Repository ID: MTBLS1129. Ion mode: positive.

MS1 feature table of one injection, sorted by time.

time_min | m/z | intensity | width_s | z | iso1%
8.15 | 433.269 | 1.1e4 | 12 | 1 | 25
8.15 | 385.234 | 7.1e3 | 3 | - | -
8.15 | 283.261 | 6.2e3 | 4 | - | -
8.15 | 651.564 | 1.1e4 | 3 | 1 | 41
8.15 | 337.103 | 5.6e3 | 26 | - | -
8.18 | 236.073 | 7.4e3 | 3 | - | -
8.19 | 512.501 | 7.1e3 | 5 | 1 | 37
8.19 | 365.301 | 5.7e3 | 3 | - | -
8.19 | 719.625 | 5.6e3 | 4 | 1 | 57
8.20 | 590.450 | 6.3e3 | 5 | 1 | 37
8.21 | 383.202 | 1.4e4 | 25 | - | -
8.22 | 229.139 | 1.0e4 | 13 | - | -
8.22 | 351.288 | 5.4e3 | 3 | - | -
8.22 | 762.589 | 2.3e4 | 17 | - | -
8.23 | 473.297 | 4.8e4 | 3 | 1 | 22
8.23 | 284.295 | 3.9e4 | 5 | - | -
8.23 | 451.317 | 2.5e4 | 3 | 1 | 24
8.23 | 494.565 | 1.2e4 | 4 | 1 | 37
8.23 | 354.283 | 8.0e3 | 39 | - | -
8.23 | 868.550 | 5.6e3 | 2 | - | -
8.24 | 194.153 | 1.9e4 | 149 | - | -
8.26 | 359.239 | 9.2e3 | 38 | - | -
8.27 | 136.020 | 6.7e3 | 171 | - | -
8.29 | 336.324 | 1.5e4 | 3 | 1 | 21
8.29 | 610.578 | 5.6e3 | 4 | 1 | 47
8.29 | 516.384 | 5.2e3 | 20 | - | -
8.30 | 568.426 | 6.5e3 | 3 | 1 | 50
8.31 | 732.548 | 7.9e3 | 5 | - | -
8.32 | 343.290 | 5.3e3 | 3 | - | -
8.33 | 229.139 | 1.1e4 | 11 | - | -
8.35 | 118.121 | 9.5e3 | 2 | - | -
8.36 | 312.088 | 6.8e3 | 4 | 1 | 20
8.37 | 341.304 | 1.5e4 | 3 | 1 | 23
8.37 | 236.070 | 7.4e3 | 14 | - | -
8.38 | 371.100 | 5.8e3 | 3 | 1 | 35
8.38 | 355.068 | 5.2e3 | 3 | 1 | 35
8.39 | 633.149 | 1.1e4 | 3 | 1 | 49
8.39 | 357.137 | 8.8e3 | 76 | - | -
8.42 | 220.023 | 5.9e3 | 34 | - | -
8.42 | 299.136 | 9.6e3 | 3 | 1 | 15
8.42 | 247.167 | 5.9e3 | 15 | - | -
8.43 | 685.433 | 5.6e3 | 14 | - | -
8.43 | 522.596 | 1.4e4 | 4 | 1 | 37
8.44 | 663.452 | 9.7e3 | 15 | - | -
8.44 | 708.500 | 1.1e4 | 20 | - | -
8.45 | 247.163 | 6.5e3 | 4 | - | -
8.45 | 776.584 | 6.3e3 | 3 | - | -
8.46 | 732.557 | 1.8e4 | 5 | 1 | 36
8.47 | 737.516 | 6.0e3 | 4 | 1 | 45
8.47 | 709.506 | 5.2e3 | 13 | - | -
8.48 | 688.535 | 2.1e4 | 4 | 1 | 36
8.48 | 359.236 | 8.2e3 | 2 | - | -
8.48 | 693.488 | 1.0e4 | 4 | 1 | 37
8.50 | 649.464 | 1.9e4 | 4 | 1 | 33
8.50 | 650.464 | 7.0e3 | 4 | 1 | 27
8.50 | 247.167 | 6.2e3 | 3 | - | -
8.50 | 644.508 | 2.2e4 | 4 | 1 | 40
8.51 | 284.296 | 2.9e4 | 2 | - | -
8.51 | 332.331 | 1.9e4 | 2 | - | -
8.51 | 312.328 | 1.8e4 | 2 | - | -
8.51 | 366.375 | 1.1e4 | 2 | - | -
8.51 | 167.992 | 6.4e3 | 2 | - | -
8.51 | 280.095 | 6.0e3 | 23 | - | -
8.51 | 605.437 | 3.7e4 | 4 | 1 | 28
8.51 | 236.070 | 6.8e3 | 8 | - | -
8.51 | 149.081 | 6.3e3 | 51 | - | -
8.52 | 561.412 | 4.0e4 | 4 | 1 | 30
8.52 | 600.482 | 2.5e4 | 4 | 1 | 37
8.52 | 556.456 | 2.2e4 | 4 | 1 | 31
8.52 | 584.489 | 7.4e3 | 4 | 1 | 42
8.52 | 517.386 | 3.2e4 | 4 | 1 | 30
8.52 | 540.462 | 8.4e3 | 4 | 1 | 36
8.52 | 512.428 | 8.0e3 | 4 | - | -
8.53 | 473.359 | 1.4e4 | 4 | 1 | 28
8.53 | 229.139 | 1.2e4 | 10 | - | -
8.53 | 540.457 | 7.8e3 | 2 | - | -
8.53 | 708.496 | 8.5e3 | 3 | - | -
8.54 | 165.112 | 5.6e3 | 71 | - | -
8.55 | 450.288 | 6.8e3 | 15 | - | -
8.57 | 247.167 | 6.2e3 | 7 | - | -
8.59 | 413.474 | 2.9e4 | 3 | 1 | 8
8.59 | 149.023 | 1.7e4 | 4 | - | -
8.59 | 429.239 | 8.6e3 | 4 | 1 | 35
8.64 | 236.070 | 5.9e3 | 3 | - | -
8.64 | 261.130 | 1.2e4 | 39 | - | -
8.64 | 550.628 | 8.7e3 | 5 | 1 | 47
8.64 | 401.338 | 7.4e3 | 3 | 1 | 35
8.65 | 425.214 | 1.3e4 | 66 | 1 | 24
8.66 | 234.040 | 2.4e4 | 18 | 1 | 15
8.66 | 459.301 | 1.1e4 | 3 | 1 | 33
8.67 | 504.359 | 5.4e3 | 4 | 1 | 34
8.67 | 220.023 | 7.0e3 | 76 | - | -
8.69 | 229.139 | 1.1e4 | 6 | - | -
8.75 | 321.313 | 1.4e4 | 3 | 1 | 22
8.80 | 229.139 | 9.3e3 | 8 | - | -
8.83 | 312.324 | 1.5e4 | 4 | 1 | 21
8.85 | 444.337 | 5.2e3 | 3 | - | -
8.85 | 441.297 | 1.1e4 | 7 | - | -
8.86 | 234.040 | 2.1e4 | 17 | - | -
8.87 | 419.314 | 5.3e3 | 8 | 1 | 29
8.90 | 620.436 | 5.6e3 | 53 | - | -
8.96 | 229.139 | 9.0e3 | 2 | - | -
9.00 | 312.326 | 1.0e4 | 2 | - | -
9.00 | 140.999 | 7.8e3 | 1 | - | -
9.00 | 280.095 | 7.1e3 | 4 | - | -
9.00 | 310.309 | 5.9e3 | 2 | - | -
9.01 | 359.244 | 5.4e3 | 4 | - | -
9.04 | 166.105 | 1.0e4 | 73 | - | -
9.10 | 149.931 | 2.4e4 | 62 | - | -
9.12 | 147.931 | 2.5e4 | 61 | - | -
9.13 | 220.026 | 5.7e3 | 3 | - | -
9.16 | 234.040 | 1.8e4 | 9 | - | -
9.21 | 229.142 | 8.6e3 | 3 | - | -
9.31 | 234.037 | 1.7e4 | 4 | - | -
9.37 | 229.140 | 9.0e3 | 33 | - | -
9.44 | 261.130 | 1.1e4 | 6 | - | -
9.45 | 429.374 | 8.5e3 | 4 | - | -
9.49 | 229.142 | 8.7e3 | 3 | - | -
9.50 | 279.094 | 5.2e4 | 1 | 1 | 12
9.50 | 209.202 | 2.2e4 | 2 | - | -
9.50 | 284.294 | 2.0e4 | 3 | - | -
9.50 | 141.000 | 9.6e3 | 1 | - | -
9.50 | 316.931 | 8.1e3 | 2 | - | -
9.50 | 310.308 | 6.1e3 | 2 | - | -
9.50 | 318.929 | 5.4e3 | 1 | - | -
9.51 | 236.070 | 6.2e3 | 12 | 1 | 16
9.52 | 359.240 | 5.6e3 | 33 | 1 | 20
9.54 | 234.040 | 1.8e4 | 71 | - | -
9.55 | 532.400 | 1.8e4 | 3 | 1 | 33
9.64 | 532.383 | 6.4e3 | 14 | - | -
9.80 | 220.026 | 5.5e3 | 9 | - | -
9.82 | 236.070 | 5.5e3 | 14 | - | -
9.86 | 229.142 | 8.8e3 | 4 | - | -
9.86 | 220.023 | 5.5e3 | 3 | - | -
9.87 | 416.364 | 7.0e3 | 6 | 1 | 29
9.91 | 532.385 | 6.1e3 | 9 | - | -
9.99 | 137.106 | 5.4e3 | 85 | - | -
10.00 | 332.333 | 1.9e4 | 3 | - | -
10.00 | 312.328 | 1.3e4 | 1 | - | -
10.00 | 77.038 | 1.3e4 | 3 | - | -
10.00 | 338.344 | 1.2e4 | 2 | - | -
10.00 | 141.000 | 1.1e4 | 2 | - | -
10.00 | 393.209 | 1.0e4 | 2 | - | -
10.00 | 310.313 | 9.7e3 | 1 | - | -
10.00 | 316.932 | 8.8e3 | 2 | - | -
10.00 | 167.993 | 7.9e3 | 1 | - | -
10.02 | 359.241 | 6.1e3 | 37 | 1 | 20
10.14 | 558.484 | 1.4e4 | 5 | 1 | 39
10.15 | 518.492 | 8.1e3 | 5 | 1 | 39
10.18 | 220.023 | 6.2e3 | 23 | - | -
10.20 | 430.377 | 3.7e4 | 6 | 1 | 22
10.21 | 305.156 | 5.5e3 | 142 | 1 | 16
10.21 | 236.070 | 6.1e3 | 23 | 1 | 16
10.22 | 123.091 | 1.6e4 | 145 | - | -
10.22 | 488.357 | 5.2e3 | 10 | 1 | 32
10.24 | 229.139 | 1.1e4 | 40 | 1 | 25
10.25 | 261.130 | 1.5e4 | 54 | - | -
10.25 | 124.200 | 7.4e3 | 107 | - | -
10.35 | 236.070 | 6.4e3 | 4 | - | -
10.39 | 229.139 | 9.6e3 | 4 | - | -
10.48 | 220.026 | 5.6e3 | 2 | - | -
10.50 | 141.000 | 1.2e4 | 2 | - | -
10.50 | 338.340 | 1.1e4 | 1 | - | -
10.50 | 280.095 | 6.6e3 | 1 | - | -
10.51 | 111.091 | 2.0e4 | 4 | 1 | 10
10.51 | 138.102 | 1.3e4 | 141 | - | -
10.51 | 150.102 | 9.3e3 | 7 | - | -
10.51 | 760.587 | 7.8e3 | 7 | - | -
10.51 | 109.075 | 8.0e3 | 146 | - | -
10.53 | 97.075 | 1.1e4 | 4 | - | -
10.56 | 102.128 | 2.8e4 | 6 | 1 | 7
10.56 | 185.114 | 1.1e4 | 4 | - | -
10.57 | 488.356 | 5.8e3 | 5 | - | -
10.58 | 361.235 | 2.7e4 | 3 | - | -
10.58 | 106.059 | 2.7e4 | 1 | - | -
10.58 | 149.931 | 1.4e4 | 3 | - | -
10.58 | 121.966 | 1.4e4 | 2 | - | -
10.58 | 145.263 | 1.3e4 | 1 | - | -
10.58 | 301.075 | 1.0e4 | 3 | 1 | 18
10.58 | 326.876 | 9.7e3 | 3 | 1 | 15
10.58 | 425.213 | 8.3e3 | 2 | 1 | 24
10.58 | 254.138 | 6.5e3 | 2 | - | -
10.58 | 625.392 | 4.6e4 | 2 | 1 | 31
10.58 | 158.963 | 4.1e4 | 3 | - | -
10.58 | 118.122 | 3.2e4 | 6 | - | -
10.58 | 669.418 | 2.6e4 | 2 | 1 | 32
10.58 | 217.104 | 2.2e4 | 4 | - | -
10.58 | 359.239 | 1.9e4 | 3 | - | -
10.58 | 236.070 | 1.7e4 | 4 | - | -
10.58 | 229.139 | 1.7e4 | 3 | - | -
10.58 | 189.112 | 9.9e3 | 6 | - | -
10.58 | 447.903 | 9.5e3 | 3 | - | -
10.58 | 441.298 | 9.3e3 | 2 | - | -
10.58 | 463.216 | 7.3e3 | 2 | - | -
10.58 | 191.128 | 6.7e3 | 2 | - | -
10.59 | 165.114 | 4.7e4 | 2 | - | -
10.59 | 125.084 | 3.6e4 | 145 | - | -
10.59 | 148.087 | 1.8e4 | 2 | - | -
10.59 | 713.441 | 1.3e4 | 2 | 1 | 31
10.59 | 576.408 | 1.2e4 | 3 | - | -
10.59 | 532.384 | 1.2e4 | 4 | 1 | 30
10.59 | 620.436 | 1.1e4 | 3 | - | -
10.59 | 162.101 | 7.5e3 | 6 | - | -
10.59 | 664.462 | 7.3e3 | 2 | - | -
10.59 | 207.124 | 7.0e3 | 2 | - | -
10.59 | 177.113 | 6.8e3 | 7 | - | -
10.59 | 610.184 | 6.2e3 | 2 | 1 | 60
10.59 | 213.112 | 6.0e3 | 2 | - | -
10.59 | 261.130 | 5.6e4 | 3 | - | -
10.59 | 305.156 | 5.5e4 | 2 | 1 | 11
10.59 | 828.552 | 2.9e4 | 3 | - | -
10.59 | 309.087 | 1.6e4 | 2 | - | -
10.59 | 163.097 | 1.4e4 | 7 | - | -
10.59 | 327.199 | 7.8e3 | 2 | - | -
10.59 | 370.244 | 7.2e3 | 3 | - | -
10.60 | 836.607 | 5.6e4 | 2 | 1 | 27
10.60 | 794.594 | 5.1e4 | 2 | - | -
10.60 | 826.561 | 4.5e4 | 2 | - | -
10.60 | 723.490 | 4.3e4 | 2 | - | -
10.60 | 832.582 | 4.1e4 | 2 | - | -
10.60 | 912.519 | 3.1e4 | 1 | - | -
10.60 | 833.648 | 2.9e4 | 1 | - | -
10.60 | 749.512 | 1.4e4 | 2 | - | -
10.60 | 818.593 | 1.4e4 | 2 | - | -
10.60 | 764.546 | 1.0e4 | 2 | - | -
10.60 | 862.608 | 8.3e3 | 2 | - | -
10.60 | 861.614 | 7.1e3 | 2 | - | -
10.60 | 854.559 | 5.9e3 | 2 | - | -
10.60 | 544.335 | 5.9e3 | 2 | - | -
10.60 | 779.556 | 5.7e4 | 1 | 2 | 85
10.60 | 198.939 | 5.6e4 | 2 | - | -
10.60 | 763.602 | 5.3e4 | 2 | - | -
10.60 | 232.927 | 4.9e4 | 2 | - | -
10.60 | 474.832 | 4.5e4 | 1 | - | -
10.60 | 793.067 | 3.7e4 | 1 | 1 | 66
10.60 | 770.607 | 3.6e4 | 2 | 1 | 43
10.60 | 838.628 | 3.0e4 | 2 | 1 | 40
10.60 | 494.807 | 2.6e4 | 2 | - | -
10.60 | 870.544 | 2.5e4 | 2 | - | -
10.60 | 720.584 | 2.3e4 | 2 | 1 | 41
10.60 | 385.901 | 2.2e4 | 1 | - | -
10.60 | 750.535 | 2.1e4 | 2 | 1 | 61
10.60 | 754.539 | 2.0e4 | 2 | - | -
10.60 | 395.759 | 1.8e4 | 3 | 2 | 52
10.60 | 328.896 | 1.7e4 | 1 | - | -
10.60 | 257.939 | 1.7e4 | 1 | - | -
10.60 | 319.191 | 1.6e4 | 2 | - | -
10.60 | 218.911 | 1.4e4 | 1 | - | -
10.60 | 502.292 | 1.4e4 | 2 | - | -
10.60 | 807.082 | 1.3e4 | 1 | - | -
10.60 | 406.792 | 1.3e4 | 2 | - | -
10.60 | 896.547 | 1.3e4 | 2 | - | -
10.60 | 776.541 | 1.3e4 | 2 | - | -
10.60 | 717.584 | 1.2e4 | 2 | - | -
10.60 | 346.260 | 1.2e4 | 1 | - | -
10.60 | 406.290 | 1.2e4 | 2 | - | -
10.60 | 199.947 | 1.1e4 | 2 | - | -
10.60 | 403.752 | 1.0e4 | 2 | - | -
10.60 | 767.045 | 1.0e4 | 1 | - | -
10.60 | 788.897 | 9.8e3 | 1 | - | -
10.60 | 522.357 | 9.4e3 | 2 | - | -
10.60 | 387.776 | 6.6e3 | 2 | - | -
10.60 | 738.525 | 5.3e3 | 2 | - | -
10.61 | 391.778 | 5.3e4 | 2 | 2 | 63
10.61 | 321.208 | 5.1e4 | 2 | 1 | 19
10.61 | 230.889 | 4.7e4 | 2 | - | -
10.61 | 392.778 | 4.5e4 | 2 | - | -
10.61 | 752.555 | 4.5e4 | 2 | - | -
10.61 | 371.265 | 4.0e4 | 2 | 2 | 46
10.61 | 603.532 | 3.8e4 | 3 | 1 | 35
10.61 | 386.761 | 3.8e4 | 2 | 2 | 46
10.61 | 362.235 | 3.6e4 | 2 | - | -
10.61 | 426.317 | 3.5e4 | 2 | 2 | 47
10.61 | 273.917 | 2.9e4 | 2 | - | -
10.61 | 577.515 | 2.8e4 | 3 | 1 | 44
10.61 | 718.577 | 2.8e4 | 2 | - | -
10.61 | 731.602 | 2.6e4 | 2 | - | -
10.61 | 477.759 | 2.5e4 | 2 | 1 | 51
10.61 | 372.270 | 2.5e4 | 2 | - | -
10.61 | 425.311 | 2.4e4 | 2 | - | -
10.61 | 339.218 | 2.1e4 | 2 | - | -
10.61 | 404.785 | 2.0e4 | 2 | 2 | 58
10.61 | 408.771 | 1.9e4 | 2 | - | -
10.61 | 759.600 | 1.9e4 | 2 | - | -
10.61 | 700.528 | 1.8e4 | 2 | 1 | 41
10.61 | 143.981 | 1.8e4 | 2 | - | -
10.61 | 797.623 | 1.8e4 | 1 | - | -
10.61 | 732.592 | 1.7e4 | 2 | - | -
10.61 | 331.842 | 1.5e4 | 2 | - | -
10.61 | 223.987 | 1.3e4 | 3 | - | -
10.61 | 385.277 | 1.3e4 | 2 | - | -
10.61 | 490.811 | 1.3e4 | 3 | - | -
10.61 | 456.757 | 1.2e4 | 2 | 2 | 56
10.61 | 601.514 | 1.2e4 | 3 | - | -
10.61 | 465.746 | 1.2e4 | 3 | - | -
10.61 | 270.918 | 1.1e4 | 2 | - | -
10.61 | 778.552 | 1.1e4 | 1 | - | -
10.61 | 364.262 | 1.0e4 | 2 | - | -
10.61 | 401.768 | 9.9e3 | 2 | - | -
10.61 | 399.977 | 9.3e3 | 1 | - | -
10.61 | 370.746 | 9.3e3 | 2 | - | -
10.61 | 473.739 | 9.0e3 | 2 | - | -
10.61 | 716.518 | 9.0e3 | 2 | - | -
10.61 | 730.580 | 9.0e3 | 2 | - | -
10.61 | 475.217 | 8.5e3 | 2 | - | -
10.61 | 532.377 | 8.0e3 | 2 | - | -
10.61 | 383.756 | 8.0e3 | 2 | - | -
10.61 | 399.285 | 8.0e3 | 2 | - | -
10.61 | 369.739 | 7.8e3 | 2 | - | -
10.61 | 438.793 | 7.6e3 | 2 | - | -
10.61 | 445.819 | 7.6e3 | 2 | - | -
10.61 | 360.846 | 7.5e3 | 2 | - | -
10.61 | 925.503 | 7.5e3 | 2 | - | -
10.61 | 852.672 | 7.2e3 | 2 | - | -
10.61 | 799.676 | 7.2e3 | 1 | - | -
10.61 | 433.805 | 7.1e3 | 2 | - | -
10.61 | 743.528 | 6.4e3 | 2 | - | -
10.61 | 159.944 | 6.2e3 | 1 | - | -
10.61 | 382.752 | 6.0e3 | 1 | - | -
10.61 | 384.776 | 5.7e3 | 3 | - | -
10.61 | 271.916 | 5.0e4 | 2 | - | -
10.61 | 247.891 | 3.8e4 | 4 | - | -
10.61 | 627.532 | 3.0e4 | 3 | 1 | 41
10.61 | 100.956 | 2.8e4 | 3 | - | -
10.61 | 407.755 | 2.0e4 | 2 | 2 | 43
10.61 | 605.552 | 1.8e4 | 2 | 1 | 41
10.61 | 288.920 | 1.7e4 | 7 | - | -
10.61 | 167.984 | 1.4e4 | 3 | - | -
10.61 | 472.733 | 1.2e4 | 1 | - | -
10.61 | 248.900 | 1.2e4 | 5 | - | -
10.61 | 347.816 | 1.1e4 | 14 | - | -
10.61 | 463.264 | 1.1e4 | 3 | - | -
10.61 | 401.283 | 1.0e4 | 2 | - | -
10.61 | 629.544 | 9.9e3 | 3 | - | -
10.61 | 625.513 | 9.7e3 | 3 | - | -
10.61 | 381.739 | 9.3e3 | 2 | - | -
10.61 | 265.900 | 9.0e3 | 3 | - | -
10.61 | 575.504 | 8.7e3 | 3 | - | -
10.61 | 421.778 | 8.5e3 | 2 | - | -
10.61 | 173.927 | 8.1e3 | 9 | - | -
10.61 | 300.888 | 5.6e3 | 2 | - | -
10.61 | 451.257 | 5.4e3 | 2 | - | -
10.62 | 165.987 | 4.4e4 | 3 | - | -
10.62 | 163.990 | 2.8e4 | 3 | - | -
10.62 | 124.956 | 2.2e4 | 4 | - | -
10.62 | 702.536 | 2.1e4 | 2 | - | -
10.62 | 299.886 | 1.3e4 | 3 | - | -
10.62 | 420.766 | 8.8e3 | 1 | - | -
10.62 | 464.269 | 5.8e3 | 2 | - | -
10.62 | 182.961 | 1.3e4 | 2 | - | -
10.62 | 303.883 | 1.0e4 | 7 | - | -
10.62 | 127.967 | 8.5e3 | 5 | - | -
10.62 | 463.758 | 6.4e3 | 3 | - | -
10.62 | 108.960 | 5.7e3 | 6 | - | -
10.62 | 327.204 | 5.2e3 | 3 | - | -
10.63 | 96.960 | 4.8e4 | 6 | - | -
10.63 | 90.507 | 3.0e4 | 5 | - | -
10.63 | 91.504 | 1.3e4 | 5 | - | -
10.63 | 99.514 | 1.2e4 | 3 | - | -
10.63 | 245.914 | 6.1e3 | 2 | - | -
10.63 | 243.919 | 6.0e3 | 5 | - | -
10.63 | 184.984 | 5.5e3 | 8 | - | -
10.63 | 230.141 | 4.8e4 | 3 | - | -
10.63 | 172.957 | 4.7e4 | 3 | - | -
10.63 | 81.520 | 3.0e4 | 9 | - | -
10.63 | 225.911 | 3.0e4 | 3 | - | -
10.63 | 112.978 | 2.9e4 | 5 | - | -
10.63 | 241.884 | 2.8e4 | 3 | - | -
10.63 | 174.954 | 2.7e4 | 3 | - | -
10.63 | 369.350 | 2.0e4 | 4 | 1 | 30
10.63 | 133.927 | 1.4e4 | 3 | - | -
10.63 | 197.914 | 9.8e3 | 3 | - | -
10.63 | 156.983 | 8.4e3 | 6 | - | -
10.63 | 261.888 | 7.6e3 | 3 | - | -
10.63 | 117.957 | 6.2e3 | 6 | - | -
10.63 | 204.888 | 5.3e3 | 4 | - | -
10.64 | 142.976 | 5.0e4 | 9 | - | -
10.64 | 131.929 | 3.0e4 | 3 | - | -
10.64 | 111.983 | 2.3e4 | 18 | - | -
10.64 | 125.082 | 1.4e4 | 7 | - | -
10.64 | 278.891 | 1.2e4 | 5 | - | -
10.64 | 186.956 | 1.1e4 | 5 | - | -
10.64 | 238.943 | 9.9e3 | 3 | - | -
10.64 | 231.907 | 8.8e3 | 6 | - | -
10.64 | 237.862 | 7.9e3 | 3 | - | -
10.64 | 101.950 | 6.2e3 | 8 | - | -
10.64 | 201.974 | 5.4e3 | 3 | - | -
10.64 | 280.883 | 5.3e3 | 5 | - | -
10.64 | 100.510 | 5.2e3 | 4 | - | -
10.64 | 184.002 | 2.1e4 | 9 | - | -
10.64 | 115.961 | 1.8e4 | 6 | - | -
10.64 | 258.887 | 1.3e4 | 14 | - | -
10.64 | 68.994 | 1.2e4 | 18 | - | -
10.64 | 126.956 | 1.2e4 | 36 | - | -
10.64 | 149.956 | 7.9e3 | 7 | - | -
10.64 | 266.935 | 6.1e3 | 3 | - | -
10.65 | 89.507 | 4.1e4 | 20 | - | -
10.65 | 98.512 | 8.4e3 | 22 | - | -
10.65 | 149.081 | 7.6e3 | 123 | - | -
10.66 | 118.064 | 1.5e4 | 10 | - | -
